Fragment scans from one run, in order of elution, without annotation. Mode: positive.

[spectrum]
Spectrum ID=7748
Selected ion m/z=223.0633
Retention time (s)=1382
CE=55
51.1989=835
51.7360=784
51.9173=832
54.4647=735
58.6149=797
59.2929=729
60.1766=710
78.5533=999
81.8084=852
129.1989=954
135.8191=923
139.0884=960
151.2054=910
153.5621=885

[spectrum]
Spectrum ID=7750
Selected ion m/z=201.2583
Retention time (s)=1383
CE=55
69.0595=799
69.1937=936
112.4100=781
137.6896=872
143.8684=999
153.2448=841
174.1319=888

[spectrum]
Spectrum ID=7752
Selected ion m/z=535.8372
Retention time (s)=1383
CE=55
64.8989=795
67.3468=868
70.4442=943
72.5290=946
83.5598=890
102.5407=865
127.2842=999
143.6526=961

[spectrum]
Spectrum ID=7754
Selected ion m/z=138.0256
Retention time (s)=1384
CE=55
87.7041=781
90.4892=999

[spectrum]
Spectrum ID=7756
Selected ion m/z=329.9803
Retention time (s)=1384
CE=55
76.6627=871
77.4106=816
81.3596=837
126.8048=835
233.3474=999

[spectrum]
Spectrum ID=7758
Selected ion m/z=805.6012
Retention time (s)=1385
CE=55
104.8940=724
137.0411=764
378.7065=999
438.0042=907
461.4379=832

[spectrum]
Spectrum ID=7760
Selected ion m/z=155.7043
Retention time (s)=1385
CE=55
51.3464=759
65.4122=779
72.7763=777
75.8407=979
79.7268=811
102.5662=999

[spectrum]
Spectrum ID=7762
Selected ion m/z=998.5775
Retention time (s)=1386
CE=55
139.8854=962
206.0096=958
259.8737=966
273.1952=994
498.2550=999

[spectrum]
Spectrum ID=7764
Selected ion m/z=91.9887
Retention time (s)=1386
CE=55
53.3857=995
56.6944=999
67.0053=977

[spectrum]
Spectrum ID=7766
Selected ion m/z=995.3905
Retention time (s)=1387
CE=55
216.3362=817
259.7848=872
576.2299=999
756.7991=935

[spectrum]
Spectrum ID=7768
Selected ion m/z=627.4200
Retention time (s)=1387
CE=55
90.0671=788
250.1575=826
358.0650=897
363.0214=999

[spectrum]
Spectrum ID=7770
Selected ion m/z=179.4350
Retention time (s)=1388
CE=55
50.7610=756
53.2874=797
62.4957=762
72.5264=756
73.6815=925
94.2287=834
106.7283=871
109.9953=999
117.5805=874
174.4788=950

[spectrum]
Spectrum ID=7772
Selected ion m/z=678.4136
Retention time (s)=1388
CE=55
56.0468=846
111.1165=912
137.1575=959
154.0515=959
173.8006=999

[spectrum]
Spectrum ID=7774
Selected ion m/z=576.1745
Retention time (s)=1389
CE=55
87.8612=896
114.8994=970
189.0814=999
264.8542=993

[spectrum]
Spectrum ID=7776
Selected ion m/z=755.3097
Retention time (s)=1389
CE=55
132.0109=946
191.9954=908
204.7646=897
277.0464=999
286.1753=902
390.4652=889

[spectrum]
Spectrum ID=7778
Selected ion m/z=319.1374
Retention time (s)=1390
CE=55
51.5705=764
68.6573=859
72.9095=826
85.4706=790
219.5291=989
261.5785=980
262.7832=999

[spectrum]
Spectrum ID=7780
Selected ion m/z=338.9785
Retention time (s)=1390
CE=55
60.6357=696
66.8517=913
68.5776=757
88.3404=981
95.4623=888
151.2348=929
179.4602=942
188.7270=973
323.3901=999

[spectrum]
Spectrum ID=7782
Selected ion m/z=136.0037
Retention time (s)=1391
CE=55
50.6603=804
61.5682=919
94.9232=999

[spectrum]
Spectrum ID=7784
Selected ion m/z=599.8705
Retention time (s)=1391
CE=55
51.0311=630
107.1115=898
457.3741=887
567.8358=999

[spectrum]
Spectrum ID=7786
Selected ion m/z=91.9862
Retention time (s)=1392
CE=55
51.4142=983
65.8794=999
84.8588=962

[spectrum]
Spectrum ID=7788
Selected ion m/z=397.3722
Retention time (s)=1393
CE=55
52.1716=658
55.1287=579
59.1701=682
75.6705=935
83.4397=697
91.8126=784
102.6739=696
132.9775=758
157.2681=759
190.5853=787
205.3557=887
258.4566=999

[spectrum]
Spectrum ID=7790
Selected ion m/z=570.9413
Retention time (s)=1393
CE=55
50.5418=876
97.0358=914
195.5042=999
264.2270=976
458.0730=999

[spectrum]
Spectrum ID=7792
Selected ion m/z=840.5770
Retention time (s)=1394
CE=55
138.9582=707
139.8762=932
178.1534=730
245.7241=799
283.1485=852
321.7370=784
384.6745=818
403.8106=999

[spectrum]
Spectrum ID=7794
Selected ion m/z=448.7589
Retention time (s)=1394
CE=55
58.8935=895
89.0707=808
263.7664=999
324.1816=946
446.4518=957

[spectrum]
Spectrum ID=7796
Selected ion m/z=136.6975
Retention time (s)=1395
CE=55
65.0334=731
109.9563=858
110.9231=999

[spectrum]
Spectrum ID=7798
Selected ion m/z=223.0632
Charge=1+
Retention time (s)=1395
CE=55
53.8773=977
78.3603=871
113.2069=999

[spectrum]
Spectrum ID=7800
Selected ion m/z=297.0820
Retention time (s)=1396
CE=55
52.7807=831
55.7094=815
61.2054=812
64.8878=868
74.4895=948
95.2592=821
102.4797=827
102.6020=942
175.3661=999
235.6375=961
242.1287=919

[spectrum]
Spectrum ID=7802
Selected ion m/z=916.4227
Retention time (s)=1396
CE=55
83.6421=747
111.5365=986
125.3160=853
125.7868=857
218.8528=897
243.3707=999
521.4517=939
599.4768=916

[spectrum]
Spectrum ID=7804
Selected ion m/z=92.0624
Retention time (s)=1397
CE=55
64.1389=789
64.5389=999
65.3587=835

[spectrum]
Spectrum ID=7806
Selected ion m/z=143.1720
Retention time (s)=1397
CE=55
67.0944=822
73.7720=949
81.2553=934
91.8440=933
112.4349=878
113.1509=999

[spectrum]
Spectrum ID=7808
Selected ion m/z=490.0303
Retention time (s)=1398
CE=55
98.1746=847
118.4547=838
153.1374=999
200.7387=790
321.5405=870
389.1573=976

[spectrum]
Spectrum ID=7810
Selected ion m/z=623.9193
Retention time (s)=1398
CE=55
61.0239=815
70.0583=881
221.0315=837
238.0619=897
246.0323=882
468.7634=873
563.9139=999

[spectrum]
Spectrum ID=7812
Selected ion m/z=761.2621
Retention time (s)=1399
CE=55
229.9279=794
256.2097=969
451.3052=878
504.6902=999

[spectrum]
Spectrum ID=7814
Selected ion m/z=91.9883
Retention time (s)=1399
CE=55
58.0803=979
62.4189=819
66.3386=848
73.1453=999
78.4435=901
87.3045=909

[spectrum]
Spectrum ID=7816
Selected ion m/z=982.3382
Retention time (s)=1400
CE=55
179.7912=708
201.0263=803
280.9182=683
317.2808=786
517.4982=715
693.0028=999
919.0201=844

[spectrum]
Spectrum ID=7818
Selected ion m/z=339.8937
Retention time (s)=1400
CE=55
51.3702=659
52.0694=735
57.4007=676
61.8325=996
96.9969=863
100.4372=836
115.3315=813
172.9455=999

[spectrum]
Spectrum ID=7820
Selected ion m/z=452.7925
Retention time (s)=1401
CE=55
171.9314=945
175.1110=903
237.2862=999
425.1878=969

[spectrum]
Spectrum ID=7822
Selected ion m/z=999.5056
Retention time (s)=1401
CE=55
80.0833=906
304.0706=894
482.6613=864
597.1696=999

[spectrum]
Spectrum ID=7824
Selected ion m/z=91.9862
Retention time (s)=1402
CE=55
60.2405=969
60.2435=882
70.2880=906
78.5072=999
79.5051=944

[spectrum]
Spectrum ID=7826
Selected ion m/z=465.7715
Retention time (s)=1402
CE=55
102.8932=739
127.0163=777
138.0828=774
157.8218=919
409.4878=999
447.1691=875

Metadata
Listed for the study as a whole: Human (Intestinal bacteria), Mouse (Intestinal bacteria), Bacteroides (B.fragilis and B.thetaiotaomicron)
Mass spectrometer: Thermo Q-Exactive HF
Preparation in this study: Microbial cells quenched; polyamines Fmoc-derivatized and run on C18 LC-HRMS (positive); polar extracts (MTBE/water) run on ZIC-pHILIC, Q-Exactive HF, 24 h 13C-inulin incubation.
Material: microbial cells
Treatment: 13C-labelled inulin tracer
Time: 24 h
Method: Fmoc-derivatization-LC-HRMS
Sample: sample source: mouse feces
Study: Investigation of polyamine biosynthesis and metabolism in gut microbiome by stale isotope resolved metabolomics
